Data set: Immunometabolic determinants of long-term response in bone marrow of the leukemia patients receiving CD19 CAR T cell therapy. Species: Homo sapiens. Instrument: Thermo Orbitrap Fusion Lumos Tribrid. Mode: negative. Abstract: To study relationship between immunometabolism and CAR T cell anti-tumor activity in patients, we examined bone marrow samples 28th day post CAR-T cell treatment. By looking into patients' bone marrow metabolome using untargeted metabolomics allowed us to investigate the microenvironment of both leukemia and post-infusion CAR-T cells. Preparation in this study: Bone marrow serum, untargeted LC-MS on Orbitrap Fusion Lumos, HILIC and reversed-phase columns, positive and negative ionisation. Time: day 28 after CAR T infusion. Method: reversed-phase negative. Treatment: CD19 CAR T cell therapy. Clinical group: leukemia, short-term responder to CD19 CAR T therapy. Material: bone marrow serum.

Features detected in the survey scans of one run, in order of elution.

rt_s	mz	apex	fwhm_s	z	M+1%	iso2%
729	569.0053	2.6e5	12	-	-	-
729	508.9866	2.5e5	5	-	-	-
729	399.2213	3.8e5	17	-	-	-
729	525.0374	3.1e5	7	-	-	-
729	322.9772	2.8e5	15	-	-	-
729	589.0129	2.7e5	8	-	-	-
729	216.9895	2.7e5	10	-	-	-
729	488.0237	2.6e5	16	-	-	-
730	637.0113	3.1e5	9	-	-	-
730	621.0385	3.0e5	13	-	-	-
730	456.0177	2.7e5	4	-	-	-
730	128.9285	2.6e5	7	-	-	-
730	625.0506	2.5e5	5	-	-	-
730	683.0333	2.5e5	6	-	-	-
731	417.0365	3.0e5	11	-	-	-
731	433.0485	2.6e5	8	-	-	-
731	157.0506	2.5e5	5	-	-	-
731	401.0420	2.4e5	8	-	-	-
731	553.0319	2.1e5	6	-	-	-
732	587.0362	2.9e5	11	-	-	-
732	623.0169	2.7e5	9	-	-	-
732	575.0536	2.6e5	15	-	-	-
736	579.0088	3.0e5	8	-	-	-
736	529.4263	2.9e5	4	-	-	-
736	215.0924	2.6e5	5	-	-	-
736	641.0452	2.3e5	5	-	-	-
736	464.9807	2.3e5	7	-	-	-
736	312.8365	3.2e5	11	-	-	-
736	679.0212	2.9e5	5	-	-	-
736	423.0266	2.9e5	7	-	-	-
737	655.0242	2.5e5	6	-	-	-
739	549.4528	6.3e5	38	-	-	-
739	576.4717	5.4e5	26	-	-	-
739	551.4681	5.2e5	8	-	-	-
739	555.4420	4.4e5	8	-	-	-
739	212.9976	3.1e5	10	-	-	-
739	456.0179	2.7e5	4	-	-	-
739	277.1443	1.1e6	7	-	-	-
739	342.9829	8.4e5	25	-	-	-
739	310.8385	3.9e5	12	-	-	-
739	609.0185	3.4e5	11	-	-	-
739	484.0119	2.8e5	11	-	-	-
740	503.4108	3.6e5	8	-	-	-
740	523.0402	3.0e5	11	-	-	-
740	449.0433	2.9e5	11	-	-	-
740	531.0468	2.5e5	8	-	-	-
740	537.0383	2.4e5	5	-	-	-
740	372.9741	2.8e5	15	-	-	-
741	363.0264	3.2e5	11	-	-	-
741	428.9808	2.6e5	5	-	-	-
741	589.0129	2.5e5	4	-	-	-
741	255.0261	2.5e5	5	-	-	-
742	591.3909	8.1e5	7	-	-	-
742	577.4835	5.9e5	45	-	-	-
742	221.0040	3.2e5	12	-	-	-
742	285.0165	2.6e5	5	-	-	-
745	463.0400	2.8e5	5	-	-	-
745	605.4067	1.2e6	5	1	37	-
745	703.0410	3.3e5	4	-	-	-
745	253.0103	2.7e5	8	-	-	-
745	545.0437	2.6e5	3	-	-	-
746	687.0312	3.2e5	7	-	-	-
747	286.9761	7.9e5	8	-	-	-
748	599.0156	3.2e5	7	-	-	-
748	158.9875	3.1e5	29	-	-	-
748	569.0049	3.1e5	4	-	-	-
748	523.0404	2.9e5	5	-	-	-
748	428.9806	2.9e5	7	-	-	-
748	417.0365	2.9e5	14	-	-	-
748	308.9789	2.9e5	11	-	-	-
748	831.5951	2.9e5	8	-	-	-
748	375.0263	2.6e5	5	-	-	-
748	310.9774	5.2e5	8	-	-	-
748	423.0269	3.0e5	7	-	-	-
748	503.0339	2.6e5	6	-	-	-
749	443.0334	3.1e5	4	-	-	-
749	621.0384	3.8e5	6	-	-	-
750	593.0253	3.9e5	14	-	-	-
751	328.9855	5.7e5	75	-	-	-
751	132.9907	2.9e5	9	-	-	-
751	304.9849	6.0e5	77	-	-	-
752	382.9954	1.1e6	110	-	-	-
752	268.9852	6.6e5	78	-	-	-
752	581.5264	5.1e5	7	-	-	-
752	545.0437	3.3e5	5	-	-	-
752	294.9825	4.6e5	74	-	-	-
753	384.9927	1.2e6	78	-	-	-
753	360.9916	7.1e5	78	-	-	-
753	465.4317	3.7e5	3	-	-	-
753	573.0383	3.5e5	10	-	-	-
753	224.9964	3.3e5	57	-	-	-
754	428.9993	1.1e6	69	-	-	-
754	425.0051	9.8e5	42	-	-	-
754	407.0139	6.8e5	77	-	-	-
754	190.9936	5.2e5	92	-	-	-
754	581.0447	4.9e5	32	-	-	-
754	236.9793	4.1e5	58	-	-	-
754	547.0588	3.9e5	5	-	-	-
754	320.9791	3.8e5	45	-	-	-
754	306.9824	3.4e5	55	-	-	-
754	465.3045	3.3e5	15	-	-	-
754	409.0299	3.3e5	12	-	-	-
754	255.0260	3.3e5	5	-	-	-
754	331.0204	3.2e5	8	-	-	-
754	579.4397	7.5e5	3	-	-	-
754	655.0246	4.9e5	8	-	-	-
754	370.9779	4.8e5	22	-	-	-
754	695.0176	3.5e5	4	-	-	-
754	537.0381	3.2e5	5	-	-	-
755	691.0430	5.3e5	18	-	-	-
755	593.0251	4.1e5	4	-	-	-
755	421.0294	3.5e5	10	-	-	-
755	212.9975	3.1e5	6	-	-	-
755	146.9875	7.0e5	78	-	-	-
755	366.9828	5.8e5	48	-	-	-
755	191.0136	3.0e5	4	-	-	-
756	367.1584	7.2e5	9	-	-	-
756	441.0364	3.4e5	15	-	-	-
758	461.0060	1.2e6	83	-	-	-
758	447.0087	1.1e6	78	-	-	-
758	392.9981	1.0e6	53	-	-	-
758	348.9916	9.0e5	111	-	-	-
758	372.9912	9.0e5	77	-	-	-
758	469.0114	9.0e5	39	-	-	-
758	419.0141	8.5e5	78	-	-	-
758	340.9848	8.4e5	67	-	-	-
758	326.9888	8.2e5	78	-	-	-
758	362.9885	7.9e5	32	-	-	-
758	496.9873	7.5e5	29	-	-	-
758	364.9853	6.4e5	60	-	-	-
758	180.9895	6.0e5	45	-	-	-
758	242.9874	5.0e5	69	-	-	-
758	330.9821	4.7e5	38	-	-	-
758	587.0362	3.3e5	12	-	-	-
758	440.9811	3.3e5	5	-	-	-
758	332.9790	3.2e5	5	-	-	-
759	529.0309	1.2e6	52	-	-	-
759	413.0051	1.2e6	131	-	-	-
759	436.9868	1.2e6	48	-	-	-
759	477.0180	1.1e6	131	-	-	-
759	396.9923	1.0e6	77	-	-	-
759	557.0253	9.7e5	38	-	-	-
759	404.9986	8.8e5	48	-	-	-
759	400.9867	8.3e5	39	-	-	-
759	404.9807	6.3e5	54	-	-	-
759	186.9988	6.0e5	77	-	-	-
759	571.0414	5.2e5	7	-	-	-
759	464.9807	4.6e5	24	-	-	-
759	433.0300	3.8e5	19	-	-	-
760	415.0023	1.2e6	111	-	-	-
760	525.0186	1.1e6	39	-	-	-
760	426.9835	9.5e5	26	-	-	-
760	444.9935	8.6e5	39	-	-	-
760	486.9836	7.7e5	27	-	-	-
760	566.9902	4.9e5	9	-	-	-
760	719.0387	4.7e5	5	-	-	-
760	380.9794	3.8e5	6	-	-	-
760	434.9902	1.3e6	32	-	-	-
761	463.0025	1.3e6	66	-	-	-
761	386.9894	1.2e6	129	-	-	-
761	176.9979	1.1e6	111	-	-	-
761	446.9902	9.5e5	33	-	-	-
761	589.0321	8.4e5	27	-	-	-
761	192.9894	7.7e5	65	-	-	-
761	593.0446	7.0e5	26	-	-	-
761	134.8946	6.7e5	9	-	-	-
761	378.9830	6.2e5	46	-	-	-
761	414.9840	6.1e5	39	-	-	-
761	506.0145	4.2e5	10	-	-	-
761	523.0401	4.1e5	11	-	-	-
761	729.0169	3.3e5	5	-	-	-
761	511.0027	1.2e6	33	-	-	-
761	611.0345	1.2e6	32	-	-	-
761	394.9952	9.4e5	44	-	-	-
761	427.0025	9.4e5	78	-	-	-
761	388.9859	5.9e5	78	-	-	-
761	394.9770	5.5e5	26	-	-	-
761	599.0156	5.5e5	2	-	-	-
761	208.9843	4.7e5	62	-	-	-
761	236.9959	4.3e5	64	-	-	-
761	476.9806	4.3e5	4	-	-	-
761	701.0245	3.2e5	4	-	-	-
762	402.9841	8.7e5	34	-	-	-
762	512.2689	6.1e5	9	-	-	-
762	705.0227	5.1e5	8	-	-	-
762	162.9988	5.1e5	35	-	-	-
762	687.0319	4.5e5	7	-	-	-
763	399.2213	9.5e5	7	-	-	-
763	244.9851	6.2e5	58	-	-	-
763	703.0407	4.4e5	5	-	-	-
763	380.9977	1.3e6	78	-	-	-
763	517.0309	1.0e6	53	-	-	-
763	338.9885	8.9e5	78	-	-	-
763	448.9868	7.6e5	32	-	-	-
763	422.9898	7.1e5	36	-	-	-
763	381.0900	6.0e5	3	-	-	-
763	621.0390	5.9e5	23	-	-	-
763	498.9836	5.4e5	27	-	-	-
763	596.4984	5.3e5	10	-	-	-
763	299.0137	4.9e5	9	-	-	-
